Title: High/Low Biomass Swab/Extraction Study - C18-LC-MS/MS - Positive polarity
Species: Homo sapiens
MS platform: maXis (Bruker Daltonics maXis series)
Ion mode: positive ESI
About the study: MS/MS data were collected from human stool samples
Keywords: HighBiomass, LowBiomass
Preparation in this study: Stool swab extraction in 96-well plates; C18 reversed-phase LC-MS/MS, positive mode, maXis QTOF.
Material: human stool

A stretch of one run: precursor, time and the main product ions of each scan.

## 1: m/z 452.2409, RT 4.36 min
261.111 ... 100; 259.094 ... 44; 245.138 ... 20; 262.113 ... 19; 260.097 ... 16; 450.254 ... 9; 433.252 ... 7; 435.281 ... 7; 369.201 ... 7; 278.873 ... 6

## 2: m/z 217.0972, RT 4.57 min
217.100 ... 100; 178.055 ... 37; 174.138 ... 23; 206.101 ... 21; 105.037 ... 20; 179.004 ... 20; 143.036 ... 19; 168.101 ... 18; 178.095 ... 18; 206.124 ... 18

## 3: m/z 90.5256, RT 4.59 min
88.022 ... 100; 79.018 ... 28; 88.085 ... 6

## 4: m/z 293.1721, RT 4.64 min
293.174 ... 100; 93.068 ... 53; 277.222 ... 44; 167.105 ... 43; 165.088 ... 43; 235.131 ... 41; 275.198 ... 40; 183.100 ... 39; 123.041 ... 39; 274.112 ... 37

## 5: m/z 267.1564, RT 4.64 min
267.157 ... 100; 168.104 ... 19; 186.116 ... 18; 202.105 ... 13; 144.003 ... 11; 251.054 ... 10; 251.202 ... 10; 139.039 ... 10; 221.169 ... 10; 161.138 ... 10

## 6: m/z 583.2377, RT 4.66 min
583.239 ... 100; 463.192 ... 29; 523.219 ... 28; 201.129 ... 25; 581.352 ... 22; 581.285 ... 16; 267.152 ... 15; 580.351 ... 15; 111.079 ... 14; 564.327 ... 14

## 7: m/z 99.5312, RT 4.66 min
97.030 ... 100; 79.018 ... 66; 91.026 ... 39

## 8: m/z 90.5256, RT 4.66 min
88.022 ... 100; 79.017 ... 65; 90.526 ... 64; 84.444 ... 17; 88.524 ... 10; 80.410 ... 7

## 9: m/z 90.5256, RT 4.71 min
88.023 ... 100; 79.022 ... 32; 88.007 ... 20; 87.002 ... 18

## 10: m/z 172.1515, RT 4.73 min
172.151 ... 100; 128.107 ... 26; 155.108 ... 15; 142.122 ... 11; 169.142 ... 8; 113.130 ... 5; 156.138 ... 5; 157.135 ... 5; 99.015 ... 4; 157.153 ... 4

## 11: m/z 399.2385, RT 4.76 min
399.244 ... 100; 227.128 ... 55; 365.230 ... 44; 97.099 ... 38; 209.116 ... 38; 347.215 ... 31; 343.288 ... 28; 229.109 ... 27; 109.102 ... 27; 228.136 ... 27

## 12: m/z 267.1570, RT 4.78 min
267.158 ... 100; 240.233 ... 29; 187.068 ... 25; 121.070 ... 23; 153.092 ... 20; 251.199 ... 19; 233.076 ... 17; 241.118 ... 17; 236.234 ... 17; 164.074 ... 17

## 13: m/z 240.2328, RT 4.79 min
240.233 ... 100; 163.076 ... 27; 105.033 ... 11; 164.076 ... 6; 183.171 ... 6; 109.103 ... 5; 117.093 ... 3; 164.104 ... 2; 218.104 ... 2; 116.065 ... 2

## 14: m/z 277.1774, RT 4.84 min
277.177 ... 100; 163.077 ... 11; 177.160 ... 8; 187.047 ... 7; 255.104 ... 7; 219.178 ... 6; 173.126 ... 6; 95.101 ... 6; 141.128 ... 5; 195.031 ... 5

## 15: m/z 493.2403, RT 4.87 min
493.240 ... 100; 491.250 ... 24; 267.160 ... 15; 172.104 ... 13; 249.111 ... 12; 85.066 ... 12; 245.079 ... 10; 269.134 ... 9; 333.139 ... 9; 435.229 ... 9

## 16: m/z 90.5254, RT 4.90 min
88.025 ... 100; 82.017 ... 79; 79.018 ... 59; 87.002 ... 52

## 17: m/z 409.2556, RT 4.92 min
409.258 ... 100; 407.242 ... 35; 375.241 ... 26; 291.198 ... 23; 393.265 ... 20; 304.153 ... 20; 109.100 ... 17; 210.063 ... 17; 287.104 ... 17; 127.109 ... 16

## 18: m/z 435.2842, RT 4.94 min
435.285 ... 100; 139.049 ... 48; 433.253 ... 44; 269.137 ... 19; 317.164 ... 12; 417.208 ... 11; 248.136 ... 11; 149.059 ... 10; 260.144 ... 10; 163.077 ... 10

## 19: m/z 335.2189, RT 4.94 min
335.220 ... 100; 333.171 ... 14; 149.062 ... 12; 333.204 ... 11; 243.212 ... 9; 317.213 ... 9; 165.125 ... 9; 95.089 ... 8; 99.082 ... 8; 212.145 ... 8

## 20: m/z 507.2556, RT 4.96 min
261.111 ... 100; 262.112 ... 14; 269.137 ... 11; 261.144 ... 10; 356.181 ... 5; 233.081 ... 5; 505.281 ... 4; 193.043 ... 3; 504.373 ... 3; 267.003 ... 3

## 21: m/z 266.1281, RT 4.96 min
105.039 ... 100; 254.068 ... 71; 163.105 ... 66; 182.036 ... 64; 89.021 ... 63; 95.047 ... 63; 248.157 ... 62; 216.043 ... 59; 238.095 ... 57; 154.006 ... 55

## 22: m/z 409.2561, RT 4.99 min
409.255 ... 100; 249.143 ... 21; 233.082 ... 19; 85.064 ... 18; 407.242 ... 17; 179.111 ... 17; 207.145 ... 16; 97.101 ... 16; 293.204 ... 15; 389.244 ... 15

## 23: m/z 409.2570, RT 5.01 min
409.257 ... 100; 407.250 ... 19; 389.233 ... 17; 388.170 ... 14; 391.226 ... 12; 325.382 ... 11; 151.113 ... 10; 204.088 ... 10; 303.069 ... 10; 264.136 ... 10

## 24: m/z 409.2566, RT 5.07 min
409.257 ... 100; 407.280 ... 18; 175.163 ... 17; 255.999 ... 16; 241.047 ... 16; 221.167 ... 14; 398.235 ... 14; 123.086 ... 13; 204.151 ... 13; 153.088 ... 13

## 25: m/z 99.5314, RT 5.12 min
88.024 ... 100; 82.067 ... 36; 97.029 ... 27

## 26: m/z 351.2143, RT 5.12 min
351.212 ... 100; 349.196 ... 34; 333.210 ... 27; 277.218 ... 20; 114.093 ... 18; 172.098 ... 17; 135.119 ... 17; 221.199 ... 13; 152.102 ... 12; 87.047 ... 12

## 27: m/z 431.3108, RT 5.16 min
254.248 ... 100; 255.251 ... 17; 365.131 ... 17; 239.132 ... 7; 257.141 ... 5; 347.122 ... 5; 383.145 ... 5; 366.134 ... 4; 155.113 ... 4; 431.311 ... 4

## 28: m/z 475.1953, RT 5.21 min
149.059 ... 100; 117.091 ... 56; 163.076 ... 45; 193.086 ... 35; 105.033 ... 34; 230.250 ... 15; 149.025 ... 14; 150.059 ... 11; 161.138 ... 10; 95.086 ... 8

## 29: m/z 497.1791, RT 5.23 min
497.179 ... 100; 253.144 ... 19; 151.110 ... 12; 230.249 ... 11; 129.051 ... 11; 233.077 ... 10; 382.100 ... 10; 277.068 ... 9; 291.191 ... 9; 381.095 ... 9

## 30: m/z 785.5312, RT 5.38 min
268.264 ... 100; 371.327 ... 49; 269.268 ... 20; 372.331 ... 20; 373.308 ... 15; 254.249 ... 11; 374.314 ... 5; 288.255 ... 4; 255.252 ... 4; 457.278 ... 4

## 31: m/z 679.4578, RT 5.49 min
679.461 ... 100; 337.105 ... 19; 365.136 ... 15; 365.190 ... 8; 366.136 ... 8; 365.224 ... 7; 149.060 ... 7; 677.419 ... 5; 338.113 ... 4; 677.385 ... 4

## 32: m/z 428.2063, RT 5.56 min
114.092 ... 100; 149.060 ... 12; 115.093 ... 12; 150.062 ... 4; 144.089 ... 3; 315.121 ... 3; 165.125 ... 3; 426.165 ... 3; 96.082 ... 3; 116.105 ... 3

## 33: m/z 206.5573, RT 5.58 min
105.034 ... 100; 195.051 ... 37; 204.055 ... 31; 197.010 ... 30; 160.993 ... 28; 179.002 ... 22; 106.038 ... 18; 196.125 ... 17; 147.124 ... 11; 117.002 ... 9

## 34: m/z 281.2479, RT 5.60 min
281.251 ... 100; 245.226 ... 89; 263.236 ... 76; 246.233 ... 54; 83.086 ... 50; 155.142 ... 46; 175.149 ... 46; 95.086 ... 37; 111.123 ... 37; 109.102 ... 37

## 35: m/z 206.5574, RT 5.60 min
105.034 ... 100; 195.046 ... 82; 179.001 ... 71; 160.990 ... 38; 204.051 ... 34; 197.012 ... 26; 188.143 ... 14; 106.037 ... 10; 99.054 ... 10; 136.080 ... 10

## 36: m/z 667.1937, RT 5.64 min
353.080 ... 100; 354.081 ... 26; 149.060 ... 16; 355.078 ... 12; 337.103 ... 7; 351.206 ... 6; 355.279 ... 5; 353.132 ... 5; 664.244 ... 5; 353.377 ... 4

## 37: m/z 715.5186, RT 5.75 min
175.133 ... 100; 715.515 ... 96; 117.092 ... 92; 233.176 ... 82; 291.220 ... 72; 245.141 ... 42; 234.182 ... 38; 399.179 ... 37; 176.136 ... 37; 677.420 ... 35

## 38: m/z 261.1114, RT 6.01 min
261.111 ... 100; 259.288 ... 13; 159.078 ... 12; 141.093 ... 11; 121.104 ... 11; 227.167 ... 10; 172.116 ... 8; 226.147 ... 8; 244.240 ... 8; 199.075 ... 8

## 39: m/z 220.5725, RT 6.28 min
105.034 ... 100; 209.064 ... 92; 163.075 ... 62; 160.992 ... 29; 178.999 ... 22; 197.012 ... 18; 218.070 ... 15; 109.066 ... 14; 106.036 ... 13; 211.063 ... 12

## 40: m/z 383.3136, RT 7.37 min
383.313 ... 100; 111.116 ... 10; 152.117 ... 9; 115.075 ... 9; 180.182 ... 9; 127.109 ... 8; 324.375 ... 8; 343.690 ... 8; 365.327 ... 8; 187.133 ... 8

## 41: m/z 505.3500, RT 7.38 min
505.351 ... 100; 503.330 ... 7; 502.376 ... 3; 337.167 ... 3; 485.225 ... 3; 377.191 ... 3; 127.116 ... 3; 95.085 ... 3; 109.100 ... 3; 283.321 ... 3

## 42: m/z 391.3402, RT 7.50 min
391.338 ... 100; 195.126 ... 41; 89.058 ... 38; 133.087 ... 37; 95.049 ... 31; 177.112 ... 27; 131.107 ... 26; 151.097 ... 26; 241.250 ... 26; 280.273 ... 26

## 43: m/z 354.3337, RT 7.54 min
331.305 ... 100; 354.330 ... 81; 337.313 ... 56; 338.342 ... 52; 339.283 ... 43; 83.084 ... 42; 109.099 ... 42; 209.155 ... 42; 212.211 ... 40; 300.148 ... 39

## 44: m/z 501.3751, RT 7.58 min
501.375 ... 100; 419.370 ... 12; 499.363 ... 10; 133.089 ... 10; 499.273 ... 8; 261.107 ... 8; 195.120 ... 8; 90.063 ... 7; 104.069 ... 6; 163.042 ... 6

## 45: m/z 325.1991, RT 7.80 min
325.199 ... 100; 269.137 ... 9; 107.082 ... 7; 243.182 ... 6; 319.296 ... 5; 210.939 ... 5; 281.286 ... 5; 144.111 ... 5; 136.082 ... 4; 149.133 ... 4

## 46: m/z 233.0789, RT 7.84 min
233.078 ... 100; 172.097 ... 21; 87.042 ... 13; 172.119 ... 11; 215.080 ... 8; 182.106 ... 7; 161.093 ... 7; 216.151 ... 5; 185.094 ... 4; 130.078 ... 3

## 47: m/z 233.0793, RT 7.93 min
233.078 ... 100; 172.097 ... 32; 148.105 ... 12; 161.068 ... 12; 173.106 ... 12; 130.085 ... 10; 87.045 ... 10; 101.057 ... 9; 120.083 ... 9; 124.085 ... 9

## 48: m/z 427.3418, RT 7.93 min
427.341 ... 100; 411.357 ... 11; 425.286 ... 9; 425.332 ... 9; 163.110 ... 8; 203.181 ... 7; 275.272 ... 6; 110.107 ... 6; 133.099 ... 5; 145.079 ... 5

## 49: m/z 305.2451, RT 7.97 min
305.249 ... 100; 244.156 ... 34; 294.202 ... 32; 127.154 ... 31; 173.074 ... 30; 177.068 ... 29; 113.134 ... 26; 135.124 ... 25; 141.126 ... 25; 289.278 ... 25

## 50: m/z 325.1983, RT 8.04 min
325.200 ... 100; 203.186 ... 8; 211.179 ... 7; 97.100 ... 7; 285.204 ... 7; 323.199 ... 7; 109.077 ... 7; 259.206 ... 7; 269.135 ... 7; 121.102 ... 6

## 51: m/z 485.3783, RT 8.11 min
485.382 ... 100; 483.354 ... 5; 369.283 ... 4; 204.180 ... 3; 440.229 ... 3; 451.345 ... 3; 469.277 ... 3; 465.400 ... 3; 468.343 ... 3; 208.136 ... 3

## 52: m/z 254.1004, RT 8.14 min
172.098 ... 100; 254.104 ... 63; 186.115 ... 27; 99.118 ... 25; 87.053 ... 22; 163.071 ... 19; 81.065 ... 19; 165.161 ... 17; 105.032 ... 16; 173.095 ... 16

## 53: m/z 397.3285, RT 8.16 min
397.329 ... 100; 395.359 ... 7; 159.112 ... 7; 133.103 ... 6; 205.047 ... 6; 267.263 ... 6; 261.111 ... 5; 319.289 ... 5; 185.012 ... 5; 212.237 ... 5

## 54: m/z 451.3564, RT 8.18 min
201.162 ... 100; 187.150 ... 89; 261.189 ... 75; 137.133 ... 60; 202.166 ... 58; 189.166 ... 52; 241.195 ... 51; 391.344 ... 49; 392.361 ... 49; 135.119 ... 47

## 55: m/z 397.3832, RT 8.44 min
397.385 ... 100; 161.133 ... 46; 227.183 ... 42; 203.179 ... 35; 379.304 ... 34; 133.101 ... 34; 395.310 ... 29; 123.119 ... 28; 257.224 ... 28; 146.099 ... 26

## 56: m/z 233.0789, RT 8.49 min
233.079 ... 100; 172.094 ... 35; 174.093 ... 10; 88.946 ... 9; 87.043 ... 9; 173.094 ... 9; 216.134 ... 9; 169.119 ... 8; 137.070 ... 8; 82.062 ... 7

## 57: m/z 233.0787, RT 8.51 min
233.077 ... 100; 172.099 ... 22; 158.084 ... 14; 87.045 ... 13; 173.092 ... 12; 173.881 ... 11; 175.094 ... 11; 83.057 ... 10; 173.135 ... 10; 112.073 ... 9

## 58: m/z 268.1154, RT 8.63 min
186.114 ... 100; 268.118 ... 73; 172.098 ... 56; 101.058 ... 52; 98.989 ... 30; 125.062 ... 28; 87.047 ... 25; 108.880 ... 25; 85.062 ... 23; 169.065 ... 22

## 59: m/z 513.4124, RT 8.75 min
513.411 ... 100; 175.113 ... 16; 142.939 ... 14; 511.401 ... 14; 472.404 ... 13; 209.122 ... 12; 117.086 ... 11; 130.157 ... 11; 135.119 ... 11; 193.120 ... 11

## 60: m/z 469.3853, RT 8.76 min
469.386 ... 100; 270.246 ... 13; 254.246 ... 11; 467.361 ... 7; 261.113 ... 6; 271.248 ... 5; 467.372 ... 5; 467.434 ... 4; 175.105 ... 4; 327.307 ... 4

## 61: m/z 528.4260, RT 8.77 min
493.389 ... 100; 85.103 ... 82; 511.404 ... 69; 215.141 ... 40; 191.139 ... 38; 97.103 ... 37; 493.454 ... 37; 393.359 ... 36; 526.855 ... 36; 263.152 ... 35

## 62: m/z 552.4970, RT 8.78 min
552.500 ... 100; 280.262 ... 83; 314.272 ... 60; 142.940 ... 58; 550.629 ... 54; 535.493 ... 51; 298.281 ... 48; 262.257 ... 45; 534.490 ... 43; 549.414 ... 40

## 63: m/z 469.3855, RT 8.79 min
469.387 ... 100; 467.374 ... 15; 254.251 ... 13; 285.289 ... 9; 270.244 ... 5; 132.077 ... 4; 466.838 ... 4; 467.257 ... 4; 183.140 ... 4; 97.103 ... 4

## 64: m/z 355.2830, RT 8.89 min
355.284 ... 100; 353.354 ... 25; 147.127 ... 16; 159.125 ... 10; 338.353 ... 10; 167.178 ... 9; 325.127 ... 9; 254.103 ... 9; 97.105 ... 9; 223.137 ... 9

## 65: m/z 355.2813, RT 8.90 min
355.282 ... 100; 353.291 ... 17; 353.354 ... 11; 284.295 ... 10; 95.084 ... 10; 205.198 ... 9; 141.091 ... 9; 188.160 ... 9; 313.355 ... 8; 275.029 ... 8

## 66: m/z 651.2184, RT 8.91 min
337.106 ... 100; 338.108 ... 31; 649.499 ... 25; 233.078 ... 21; 441.300 ... 12; 339.108 ... 10; 648.437 ... 10; 648.478 ... 9; 154.090 ... 7; 631.440 ... 6

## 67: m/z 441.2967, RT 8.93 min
441.298 ... 100; 315.155 ... 11; 334.362 ... 10; 418.715 ... 9; 233.085 ... 8; 205.015 ... 8; 109.101 ... 7; 145.100 ... 7; 439.367 ... 7; 95.084 ... 7

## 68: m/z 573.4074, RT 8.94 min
317.171 ... 100; 573.410 ... 94; 337.104 ... 30; 365.132 ... 23; 319.190 ... 22; 318.176 ... 19; 261.112 ... 17; 325.195 ... 14; 571.441 ... 13; 366.152 ... 11

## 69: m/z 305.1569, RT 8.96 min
305.158 ... 100; 221.131 ... 20; 90.031 ... 17; 127.041 ... 16; 294.164 ... 16; 183.137 ... 16; 168.001 ... 16; 289.272 ... 16; 89.020 ... 15; 303.204 ... 15

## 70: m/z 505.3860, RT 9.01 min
505.389 ... 100; 503.410 ... 13; 503.351 ... 12; 100.857 ... 10; 503.441 ... 10; 502.378 ... 9; 261.116 ... 9; 459.359 ... 9; 309.223 ... 8; 172.098 ... 8

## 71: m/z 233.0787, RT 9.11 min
233.078 ... 100; 172.095 ... 28; 190.137 ... 11; 87.042 ... 9; 174.106 ... 8; 188.119 ... 8; 190.107 ... 8; 173.100 ... 7; 193.137 ... 7; 218.073 ... 7

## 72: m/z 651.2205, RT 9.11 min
337.106 ... 100; 338.106 ... 12; 649.417 ... 7; 649.472 ... 6; 365.134 ... 6; 648.554 ... 6; 233.077 ... 5; 649.528 ... 5; 648.489 ... 4; 143.108 ... 4

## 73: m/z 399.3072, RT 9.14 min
399.311 ... 100; 125.160 ... 18; 397.295 ... 15; 257.235 ... 14; 95.086 ... 14; 173.111 ... 13; 365.161 ... 12; 173.135 ... 12; 207.145 ... 12; 163.006 ... 12

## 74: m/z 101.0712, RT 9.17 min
101.071 ... 100; 78.028 ... 3; 90.975 ... 3

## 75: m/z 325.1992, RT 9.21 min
325.201 ... 100; 97.103 ... 6; 158.096 ... 5; 209.158 ... 5; 249.143 ... 5; 270.133 ... 5; 295.219 ... 5; 269.100 ... 5; 153.166 ... 4; 220.868 ... 4

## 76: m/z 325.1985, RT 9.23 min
325.199 ... 100; 268.116 ... 7; 323.145 ... 6; 239.150 ... 6; 240.116 ... 6; 247.239 ... 6; 107.967 ... 6; 265.091 ... 6; 213.195 ... 6; 323.189 ... 6

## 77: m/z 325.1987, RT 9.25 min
325.199 ... 100; 158.969 ... 14; 269.137 ... 9; 250.856 ... 8; 173.103 ... 6; 265.297 ... 5; 323.223 ... 5; 155.034 ... 5; 107.088 ... 5; 308.367 ... 5

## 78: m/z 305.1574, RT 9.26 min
305.157 ... 100; 201.154 ... 12; 303.143 ... 11; 149.096 ... 9; 80.949 ... 9; 301.894 ... 9; 234.136 ... 9; 89.028 ... 9; 235.132 ... 8; 287.081 ... 8

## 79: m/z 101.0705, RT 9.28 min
101.072 ... 100; 101.273 ... 27; 100.076 ... 25

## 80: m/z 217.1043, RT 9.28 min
217.106 ... 100; 172.097 ... 21; 174.939 ... 18; 215.123 ... 17; 198.117 ... 17; 80.947 ... 16; 99.024 ... 14; 200.113 ... 14; 189.113 ... 13; 158.080 ... 12

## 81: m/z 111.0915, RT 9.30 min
111.093 ... 100; 89.000 ... 13

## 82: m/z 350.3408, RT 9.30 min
350.344 ... 100; 246.301 ... 23; 333.331 ... 20; 199.204 ... 18; 290.178 ... 17; 124.088 ... 17; 151.099 ... 17; 213.198 ... 17; 233.228 ... 17; 95.084 ... 16

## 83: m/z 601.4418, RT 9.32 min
601.446 ... 100; 317.173 ... 91; 318.179 ... 26; 365.135 ... 25; 599.487 ... 21; 599.431 ... 13; 261.109 ... 13; 171.178 ... 12; 366.147 ... 11; 267.836 ... 11

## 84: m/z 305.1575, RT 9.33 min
305.160 ... 100; 220.101 ... 14; 117.022 ... 13; 291.290 ... 12; 80.949 ... 11; 238.081 ... 11; 247.132 ... 11; 113.134 ... 10; 151.116 ... 9; 303.184 ... 9

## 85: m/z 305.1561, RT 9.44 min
305.157 ... 100; 113.138 ... 14; 257.187 ... 13; 177.150 ... 11; 187.065 ... 9; 145.081 ... 9; 184.896 ... 9; 181.074 ... 8; 125.075 ... 8; 303.151 ... 8

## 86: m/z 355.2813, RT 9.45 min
355.282 ... 100; 353.351 ... 15; 176.132 ... 11; 314.164 ... 11; 148.938 ... 10; 184.113 ... 10; 194.105 ... 10; 311.307 ... 10; 193.035 ... 10; 287.957 ... 10

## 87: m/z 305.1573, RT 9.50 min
305.159 ... 100; 287.077 ... 15; 245.148 ... 14; 303.242 ... 13; 300.303 ... 13; 244.121 ... 13; 277.176 ... 13; 289.264 ... 12; 136.068 ... 12; 107.051 ... 12

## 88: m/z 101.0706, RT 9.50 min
101.072 ... 100; 93.214 ... 18; 80.361 ... 5; 80.656 ... 2

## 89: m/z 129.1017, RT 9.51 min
129.102 ... 100; 88.962 ... 2

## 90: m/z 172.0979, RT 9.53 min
172.101 ... 100; 87.041 ... 39; 112.081 ... 39; 155.111 ... 39; 144.082 ... 32; 100.078 ... 27; 92.114 ... 26; 120.958 ... 24

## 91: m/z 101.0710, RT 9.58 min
101.070 ... 100

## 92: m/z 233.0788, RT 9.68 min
233.079 ... 100; 172.099 ... 24; 191.083 ... 9; 190.905 ... 8; 182.050 ... 8; 151.089 ... 8; 173.095 ... 7; 87.047 ... 7; 176.077 ... 6; 144.104 ... 5

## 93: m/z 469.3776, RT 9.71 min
469.377 ... 100; 467.403 ... 65; 325.196 ... 38; 285.167 ... 28; 467.349 ... 28; 287.175 ... 27; 199.003 ... 26; 172.093 ... 23; 431.352 ... 22; 256.076 ... 21

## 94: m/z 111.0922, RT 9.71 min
111.092 ... 100; 84.044 ... 11

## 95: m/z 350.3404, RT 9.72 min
350.341 ... 100; 333.306 ... 20; 158.998 ... 16; 192.122 ... 16; 224.196 ... 15; 97.103 ... 15; 226.093 ... 15; 229.207 ... 15; 99.120 ... 14; 226.958 ... 12

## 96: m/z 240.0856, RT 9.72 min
240.085 ... 100; 172.097 ... 68; 158.081 ... 43; 90.973 ... 42; 164.072 ... 39; 181.064 ... 36; 165.071 ... 34; 133.084 ... 34; 194.089 ... 33; 198.232 ... 33

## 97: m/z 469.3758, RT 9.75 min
469.378 ... 100; 467.409 ... 28; 287.179 ... 25; 467.367 ... 13; 256.979 ... 11; 253.156 ... 11; 434.300 ... 10; 125.095 ... 10; 232.906 ... 9; 172.103 ... 9

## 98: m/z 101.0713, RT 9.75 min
101.071 ... 100; 95.777 ... 31; 76.828 ... 22

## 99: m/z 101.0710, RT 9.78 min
101.071 ... 100; 88.932 ... 5

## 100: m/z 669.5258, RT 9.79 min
669.524 ... 100; 667.576 ... 19; 365.137 ... 16; 325.193 ... 13; 311.198 ... 12; 467.306 ... 12; 393.304 ... 11; 470.897 ... 11; 512.335 ... 10; 124.092 ... 10

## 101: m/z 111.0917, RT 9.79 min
111.092 ... 100; 98.050 ... 7

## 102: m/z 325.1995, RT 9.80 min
325.200 ... 100; 269.134 ... 6; 177.184 ... 6; 158.965 ... 5; 268.109 ... 5; 307.185 ... 4; 171.150 ... 4; 155.118 ... 4; 174.104 ... 4; 323.152 ... 4

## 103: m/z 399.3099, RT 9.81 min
399.308 ... 100; 397.348 ... 19; 261.106 ... 15; 329.239 ... 14; 336.117 ... 14; 172.103 ... 14; 198.064 ... 14; 199.064 ... 13; 163.077 ... 12; 302.288 ... 12

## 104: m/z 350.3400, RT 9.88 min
350.340 ... 100; 333.305 ... 18; 321.314 ... 15; 269.158 ... 12; 193.159 ... 12; 151.098 ... 11; 183.199 ... 10; 230.138 ... 10; 153.119 ... 10; 172.098 ... 10

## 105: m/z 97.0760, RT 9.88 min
97.075 ... 100; 76.261 ... 29; 78.255 ... 29; 86.923 ... 12

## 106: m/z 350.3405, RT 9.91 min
350.343 ... 100; 216.921 ... 17; 333.303 ... 9; 322.316 ... 9; 121.101 ... 8; 199.117 ... 8; 348.309 ... 8; 165.125 ... 8; 248.725 ... 8; 163.143 ... 8

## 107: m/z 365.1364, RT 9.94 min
365.137 ... 100; 226.951 ... 35; 90.978 ... 12; 158.962 ... 9; 113.903 ... 6; 265.204 ... 6; 167.083 ... 6; 193.104 ... 5; 238.108 ... 5; 280.147 ... 5

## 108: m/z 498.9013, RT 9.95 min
226.953 ... 100; 158.966 ... 61; 362.931 ... 35; 430.914 ... 19; 227.958 ... 17; 381.657 ... 16; 90.976 ... 16; 152.051 ... 16; 261.122 ... 15; 313.940 ... 14

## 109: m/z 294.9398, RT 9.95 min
158.964 ... 100; 226.947 ... 76; 90.976 ... 45; 129.107 ... 30; 224.086 ... 30; 221.120 ... 28; 149.133 ... 26; 240.119 ... 26; 222.132 ... 25; 91.979 ... 24

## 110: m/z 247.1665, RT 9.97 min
124.087 ... 100; 247.164 ... 86; 87.043 ... 50; 186.114 ... 36; 148.090 ... 33; 116.043 ... 32; 218.981 ... 29; 165.964 ... 23; 124.107 ... 22; 191.095 ... 22

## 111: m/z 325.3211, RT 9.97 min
325.321 ... 100; 243.886 ... 94; 285.276 ... 86; 177.910 ... 81; 264.188 ... 74; 261.900 ... 73; 146.070 ... 70; 160.095 ... 70; 185.148 ... 63; 198.025 ... 60

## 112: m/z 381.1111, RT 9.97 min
196.130 ... 100; 288.876 ... 90; 336.870 ... 86; 180.035 ... 84; 379.136 ... 83; 313.211 ... 78; 187.011 ... 77; 322.173 ... 75; 307.220 ... 73; 192.124 ... 70

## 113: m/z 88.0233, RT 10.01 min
86.007 ... 100; 77.999 ... 97; 74.993 ... 40; 74.941 ... 40; 77.020 ... 38; 88.025 ... 37; 85.040 ... 21; 85.917 ... 18
